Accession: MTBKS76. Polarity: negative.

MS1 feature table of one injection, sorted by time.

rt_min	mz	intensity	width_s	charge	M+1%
0.34	248.961	4.8e4	12	1	4
0.34	520.912	4.7e4	12	1	8
0.34	394.892	2.6e4	15	1	6
0.34	530.868	1.8e4	12	1	8
0.34	462.880	1.7e4	15	1	8
0.34	598.856	1.7e4	12	-	-
0.34	326.904	1.6e4	15	1	7
0.38	316.949	8.0e4	12	1	5
0.38	384.936	7.0e4	12	1	6
0.38	452.924	5.9e4	12	1	7
0.38	588.900	4.9e4	12	1	8
0.38	656.889	2.1e4	9	-	-
0.38	536.887	1.8e4	9	-	-
0.38	604.875	1.7e4	6	-	-
0.38	468.899	1.6e4	9	-	-
0.38	400.911	1.5e4	9	-	-
2.06	348.103	2.2e4	251	-	-
3.92	1146.696	1.6e4	239	-	-
4.13	659.397	2.6e4	248	-	-
4.39	218.962	1.7e4	181	-	-
4.44	875.329	2.6e4	251	-	-
4.44	1145.693	2.3e4	239	-	-
4.68	332.943	1.9e4	13	-	-
4.68	340.947	1.7e4	14	-	-
4.68	334.940	1.6e4	11	-	-
4.70	448.921	2.6e4	25	1	28
4.70	454.927	2.2e4	11	1	36
4.70	562.901	1.9e4	20	1	50
4.70	676.884	1.6e4	19	-	-
4.73	446.924	3.0e4	22	-	-
4.73	560.905	1.9e4	14	-	-
4.73	568.909	1.6e4	20	1	59
4.79	616.900	9.4e4	14	1	51
4.79	503.919	8.2e4	14	1	9
4.79	588.904	4.2e4	16	1	60
4.79	472.926	3.6e4	17	-	-
4.79	473.927	2.2e4	14	-	-
4.79	193.470	1.7e4	14	-	-
4.79	672.893	1.6e4	13	2	73
4.81	730.882	6.7e4	13	1	60
4.81	729.884	6.1e4	13	-	-
4.81	586.907	5.6e4	16	-	-
4.81	728.883	5.0e4	14	-	-
4.81	504.915	3.0e4	14	1	33
4.81	844.865	2.6e4	13	1	79
4.81	474.923	2.4e4	17	1	40
4.81	852.852	1.6e4	10	2	87
4.83	614.902	1.2e5	14	-	-
4.83	615.903	9.8e4	14	-	-
4.83	974.824	2.3e4	10	1	83
4.83	858.842	2.2e4	11	-	-
4.83	673.893	1.6e4	13	2	72
4.83	566.900	1.5e4	10	2	69
4.85	272.959	6.4e5	16	1	25
4.85	500.921	3.9e5	14	-	-
4.85	386.940	3.8e5	17	1	35
4.85	501.922	2.3e5	14	1	7
4.85	502.918	2.2e5	14	-	-
4.85	746.860	6.4e4	10	1	60
4.85	587.908	3.8e4	17	-	-
4.85	860.842	3.2e4	11	1	71
4.85	136.480	2.9e4	16	-	-
4.85	390.935	1.6e4	17	-	-
4.88	516.898	2.4e5	13	1	45
4.88	402.918	2.0e5	13	1	22
4.88	630.880	1.2e5	11	1	61
4.88	744.861	6.4e4	11	-	-
4.88	745.862	5.7e4	11	-	-
4.88	602.884	5.3e4	13	1	59
4.88	646.857	3.8e4	10	1	54
4.88	158.979	3.3e4	17	-	-
4.88	803.851	2.5e4	8	2	51
4.88	973.826	2.2e4	8	-	-
4.88	680.881	2.2e4	13	2	79
4.88	558.912	2.0e4	14	2	63
4.88	874.820	1.8e4	9	1	75
4.88	623.891	1.7e4	11	2	87
4.88	843.866	1.7e4	13	-	-
4.88	574.889	1.7e4	5	-	-
4.90	288.937	1.3e5	14	1	12
4.90	532.876	6.6e4	10	1	28
4.90	859.843	3.3e4	11	-	-
4.90	760.839	3.0e4	9	1	78
4.90	618.863	2.2e4	10	1	53
4.90	876.819	2.0e4	9	1	61
4.90	520.892	1.6e4	14	-	-
4.92	418.895	3.1e4	12	-	-
4.94	584.886	1.6e4	10	-	-
5.02	875.331	1.7e4	17	1	38
5.05	884.785	1.8e4	10	2	81
5.09	259.079	3.0e4	8	-	-
5.12	359.179	2.4e4	8	-	-
5.12	803.758	2.0e4	8	2	60
5.12	659.397	1.6e4	18	1	38
5.16	399.047	3.8e4	10	-	-
5.16	690.249	2.2e4	8	1	25
5.16	678.213	1.8e4	10	-	-
5.22	565.048	9.4e5	8	1	16
5.22	587.032	1.6e5	7	1	14
5.22	739.163	1.0e5	7	-	-
